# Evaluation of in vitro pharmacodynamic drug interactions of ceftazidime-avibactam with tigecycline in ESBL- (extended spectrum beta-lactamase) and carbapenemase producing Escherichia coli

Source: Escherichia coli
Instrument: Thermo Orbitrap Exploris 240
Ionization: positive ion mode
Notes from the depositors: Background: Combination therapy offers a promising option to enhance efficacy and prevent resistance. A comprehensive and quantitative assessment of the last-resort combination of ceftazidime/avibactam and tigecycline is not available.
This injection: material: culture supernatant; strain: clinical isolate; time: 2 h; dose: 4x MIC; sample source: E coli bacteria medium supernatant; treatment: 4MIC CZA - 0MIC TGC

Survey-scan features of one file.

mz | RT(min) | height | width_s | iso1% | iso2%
338.341 | 0.77 | 3.6e6 | 8 | 26 | -
268.227 | 0.77 | 2.5e6 | 6 | 24 | -
294.242 | 0.77 | 2.3e6 | 6 | 23 | -
228.196 | 0.77 | 1.7e6 | 9 | - | -
312.253 | 0.77 | 1.6e6 | 6 | 20 | 29
314.269 | 0.77 | 1.1e6 | 6 | 24 | -
336.251 | 0.77 | 9.6e5 | 6 | - | -
310.237 | 0.77 | 6.7e5 | 6 | - | -
252.232 | 0.77 | 6.5e5 | 6 | - | -
387.193 | 0.78 | 4.8e6 | 6 | 22 | -
298.274 | 0.78 | 2.5e6 | 6 | 18 | -
313.248 | 0.78 | 2.4e6 | 5 | 19 | -
292.227 | 0.78 | 1.3e6 | 6 | 20 | -
316.284 | 0.78 | 1.2e6 | 5 | 22 | -
338.266 | 0.78 | 7.1e5 | 4 | - | -
278.248 | 0.78 | 6.8e5 | 6 | - | -
418.270 | 0.78 | 6.6e5 | 5 | - | -
299.233 | 0.80 | 3.0e6 | 6 | 16 | -
347.233 | 0.80 | 2.0e6 | 5 | 21 | -
298.347 | 0.80 | 1.2e6 | 5 | 23 | -
200.164 | 0.80 | 1.2e6 | 4 | - | -
380.254 | 0.80 | 9.6e5 | 4 | - | -
315.191 | 0.80 | 6.9e5 | 6 | - | -
309.227 | 0.80 | 6.7e5 | 4 | - | -
384.285 | 0.80 | 6.6e5 | 5 | - | -
396.285 | 0.80 | 5.3e5 | 4 | - | -
333.217 | 0.81 | 2.0e6 | 5 | 16 | -
327.191 | 0.81 | 1.9e6 | 6 | - | -
226.180 | 0.81 | 1.3e6 | 8 | - | -
341.207 | 0.81 | 1.2e6 | 4 | - | -
398.228 | 0.81 | 1.2e6 | 4 | - | -
362.205 | 0.81 | 6.7e5 | 4 | - | -
242.284 | 0.81 | 6.4e5 | 4 | - | -
244.191 | 0.81 | 5.5e5 | 8 | - | -
227.175 | 0.83 | 6.7e6 | 6 | 10 | -
356.254 | 0.83 | 5.9e6 | 3 | - | -
453.307 | 0.83 | 4.0e6 | 4 | - | -
368.254 | 0.83 | 4.0e6 | 4 | - | -
297.217 | 0.83 | 3.4e6 | 3 | - | -
305.186 | 0.83 | 3.4e6 | 3 | 24 | -
467.322 | 0.83 | 3.1e6 | 3 | - | -
354.239 | 0.83 | 2.8e6 | 6 | 19 | -
261.160 | 0.83 | 2.2e6 | 4 | - | -
158.117 | 0.83 | 2.1e6 | 7 | - | -
331.201 | 0.83 | 1.8e6 | 4 | - | -
365.186 | 0.83 | 1.7e6 | 3 | - | -
301.212 | 0.83 | 1.6e6 | 4 | - | -
358.368 | 0.83 | 1.5e6 | 4 | - | -
181.133 | 0.83 | 1.4e6 | 5 | - | -
430.389 | 0.83 | 1.1e6 | 4 | - | -
402.238 | 0.83 | 1.1e6 | 5 | - | -
352.223 | 0.83 | 9.5e5 | 6 | - | -
489.270 | 0.83 | 9.1e5 | 3 | - | -
388.222 | 0.83 | 7.9e5 | 3 | - | -
213.160 | 0.84 | 5.0e6 | 4 | 9 | -
489.307 | 0.84 | 4.8e6 | 3 | - | -
505.302 | 0.84 | 2.8e6 | 3 | - | -
552.339 | 0.84 | 2.3e6 | 3 | - | -
552.375 | 0.84 | 1.6e6 | 6 | - | -
476.306 | 0.84 | 1.1e6 | 3 | - | -
425.276 | 0.84 | 1.1e6 | 5 | - | -
520.332 | 0.84 | 1.0e6 | 3 | - | -
287.196 | 0.84 | 1.0e6 | 6 | - | -
381.214 | 0.84 | 9.5e5 | 4 | - | -
386.229 | 0.84 | 9.1e5 | 5 | - | -
291.170 | 0.84 | 8.4e5 | 13 | - | -
697.448 | 0.84 | 7.9e5 | 4 | - | -
608.384 | 0.84 | 7.7e5 | 3 | - | -
358.233 | 0.84 | 7.5e5 | 6 | - | -
392.254 | 0.86 | 3.5e6 | 4 | - | -
257.186 | 0.86 | 3.2e6 | 11 | 16 | -
423.260 | 0.86 | 1.6e6 | 6 | - | -
324.192 | 0.86 | 1.3e6 | 13 | - | -
442.266 | 0.86 | 1.1e6 | 3 | - | -
511.287 | 0.86 | 1.1e6 | 6 | - | -
385.244 | 0.86 | 1.1e6 | 9 | - | -
553.333 | 0.86 | 1.0e6 | 5 | - | -
417.216 | 0.86 | 9.3e5 | 6 | - | -
612.334 | 0.86 | 6.9e5 | 5 | - | -
247.144 | 0.86 | 6.5e5 | 5 | - | -
489.237 | 0.87 | 1.3e6 | 9 | - | -
429.270 | 0.87 | 1.3e6 | 9 | 23 | -
303.214 | 0.89 | 1.2e6 | 10 | - | -
553.801 | 0.89 | 9.7e5 | 6 | 77 | -
376.255 | 0.89 | 7.6e5 | 6 | - | -
374.228 | 0.91 | 1.8e6 | 16 | - | -
440.250 | 0.91 | 9.7e5 | 11 | - | -
261.127 | 0.91 | 8.4e5 | 11 | - | -
179.154 | 0.91 | 6.8e5 | 11 | - | -
571.417 | 0.91 | 5.3e5 | 8 | - | -
411.260 | 0.92 | 2.2e6 | 13 | 20 | -
433.242 | 0.92 | 6.0e5 | 6 | - | -
380.158 | 0.92 | 5.4e5 | 8 | - | -
118.086 | 0.94 | 4.9e6 | 29 | - | -
415.255 | 0.94 | 4.0e6 | 13 | 18 | -
497.271 | 0.94 | 3.1e6 | 8 | 22 | -
227.139 | 0.94 | 3.0e6 | 16 | - | -
191.154 | 0.94 | 2.8e6 | 11 | - | -
463.289 | 0.94 | 2.7e6 | 9 | 21 | -
479.262 | 0.94 | 1.5e6 | 9 | - | -
364.184 | 0.94 | 1.0e6 | 8 | - | -
527.282 | 0.94 | 9.9e5 | 9 | - | -
519.254 | 0.94 | 6.6e5 | 6 | - | -
397.244 | 0.94 | 6.3e5 | 18 | - | -
526.323 | 0.94 | 5.4e5 | 12 | - | -
326.207 | 0.95 | 3.7e6 | 23 | - | -
255.170 | 0.95 | 2.7e6 | 11 | - | -
479.297 | 0.95 | 2.2e6 | 12 | 26 | -
270.192 | 0.95 | 1.7e6 | 15 | - | -
371.229 | 0.95 | 1.2e6 | 15 | 25 | -
321.181 | 0.95 | 8.6e5 | 8 | - | -
165.138 | 0.95 | 6.6e5 | 9 | - | -
657.417 | 0.95 | 6.0e5 | 7 | - | -
243.170 | 0.95 | 5.9e5 | 15 | - | -
376.186 | 0.97 | 2.6e6 | 7 | 24 | -
485.260 | 0.97 | 2.2e6 | 5 | - | -
584.328 | 0.97 | 2.1e6 | 5 | 26 | -
261.123 | 0.97 | 1.7e6 | 15 | - | -
340.186 | 0.97 | 1.6e6 | 6 | - | -
259.165 | 0.97 | 1.6e6 | 6 | - | -
328.187 | 0.97 | 8.1e5 | 8 | - | -
570.324 | 0.97 | 6.3e5 | 12 | - | -
244.137 | 0.97 | 6.0e5 | 5 | - | -
189.102 | 0.98 | 2.1e6 | 6 | - | -
360.158 | 0.98 | 1.4e6 | 6 | - | -
360.192 | 0.98 | 1.1e6 | 19 | 29 | -
151.123 | 0.98 | 9.8e5 | 14 | - | -
225.123 | 0.98 | 9.6e5 | 9 | - | -
196.116 | 0.98 | 9.4e5 | 16 | - | -
247.111 | 0.98 | 9.3e5 | 12 | - | -
243.149 | 0.98 | 6.2e5 | 12 | - | -
163.123 | 0.98 | 5.4e5 | 10 | - | -
366.236 | 1.00 | 5.7e6 | 11 | 19 | -
683.469 | 1.00 | 4.0e6 | 5 | 44 | -
382.210 | 1.00 | 3.4e6 | 10 | 16 | -
586.380 | 1.00 | 3.3e6 | 6 | 28 | -
471.245 | 1.00 | 2.9e6 | 5 | 21 | -
199.180 | 1.00 | 2.6e6 | 7 | 12 | -
376.223 | 1.00 | 2.4e6 | 7 | - | -
709.483 | 1.00 | 2.3e6 | 6 | 42 | -
183.091 | 1.00 | 2.1e6 | 38 | - | -
364.220 | 1.00 | 1.7e6 | 12 | - | -
213.123 | 1.00 | 1.5e6 | 19 | - | -
346.261 | 1.00 | 1.5e6 | 6 | - | -
780.521 | 1.00 | 1.4e6 | 4 | 33 | -
754.506 | 1.00 | 1.4e6 | 7 | 45 | -
428.295 | 1.00 | 1.4e6 | 6 | - | -
707.467 | 1.00 | 1.4e6 | 6 | 53 | -
441.297 | 1.00 | 1.3e6 | 7 | - | -
380.194 | 1.00 | 1.3e6 | 11 | 15 | -
316.129 | 1.00 | 1.2e6 | 7 | 27 | -
412.223 | 1.00 | 1.0e6 | 6 | - | -
449.273 | 1.00 | 9.5e5 | 12 | - | -
183.149 | 1.00 | 9.1e5 | 12 | - | -
295.111 | 1.00 | 8.2e5 | 6 | - | -
558.328 | 1.00 | 8.0e5 | 7 | - | -
770.538 | 1.00 | 7.6e5 | 4 | - | -
228.179 | 1.00 | 7.5e5 | 7 | - | -
585.432 | 1.00 | 7.2e5 | 8 | - | -
345.251 | 1.00 | 7.2e5 | 6 | - | -
343.236 | 1.00 | 6.9e5 | 5 | - | -
183.113 | 1.00 | 6.7e5 | 17 | - | -
228.417 | 1.00 | 6.4e5 | 12 | - | -
725.456 | 1.00 | 5.2e5 | 5 | - | -
588.432 | 1.01 | 5.5e6 | 4 | 31 | -
659.470 | 1.01 | 3.9e6 | 11 | 31 | 10
657.454 | 1.01 | 3.5e6 | 10 | 38 | -
289.154 | 1.01 | 2.9e6 | 5 | 21 | -
360.213 | 1.01 | 2.6e6 | 14 | 27 | -
72.081 | 1.01 | 2.5e6 | 31 | - | -
461.273 | 1.01 | 2.3e6 | 12 | 21 | -
181.097 | 1.01 | 2.3e6 | 27 | - | -
330.238 | 1.01 | 2.2e6 | 7 | 24 | -
489.274 | 1.01 | 1.8e6 | 19 | 24 | -
505.302 | 1.01 | 1.4e6 | 6 | - | -
693.451 | 1.01 | 1.3e6 | 7 | 43 | -
511.331 | 1.01 | 1.2e6 | 7 | - | -
477.247 | 1.01 | 1.1e6 | 8 | 29 | -
588.342 | 1.01 | 1.0e6 | 6 | - | -
620.364 | 1.01 | 9.8e5 | 7 | - | -
445.302 | 1.01 | 9.5e5 | 7 | - | -
211.108 | 1.01 | 9.3e5 | 11 | - | -
766.506 | 1.01 | 9.2e5 | 6 | 48 | -
408.249 | 1.01 | 8.6e5 | 7 | - | -
740.490 | 1.01 | 8.6e5 | 6 | 34 | -
586.416 | 1.01 | 7.1e5 | 5 | - | -
622.416 | 1.01 | 6.8e5 | 7 | - | -
675.464 | 1.01 | 6.5e5 | 8 | - | -
574.417 | 1.01 | 5.8e5 | 11 | - | -
572.310 | 1.01 | 5.8e5 | 9 | - | -
586.326 | 1.01 | 5.4e5 | 4 | - | -
804.520 | 1.01 | 5.2e5 | 6 | - | -
332.218 | 1.03 | 4.3e6 | 18 | 15 | -
199.108 | 1.03 | 4.2e6 | 21 | 11 | -
655.438 | 1.03 | 3.8e6 | 7 | 31 | -
532.310 | 1.03 | 1.4e6 | 10 | 27 | -
572.401 | 1.03 | 1.4e6 | 15 | 36 | -
185.165 | 1.03 | 1.1e6 | 10 | - | -
171.149 | 1.03 | 1.1e6 | 17 | - | -
492.289 | 1.03 | 1.0e6 | 6 | - | -
